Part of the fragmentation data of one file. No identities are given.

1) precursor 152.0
85.0  13; 109.0  16; 113.0  8; 152.0  999
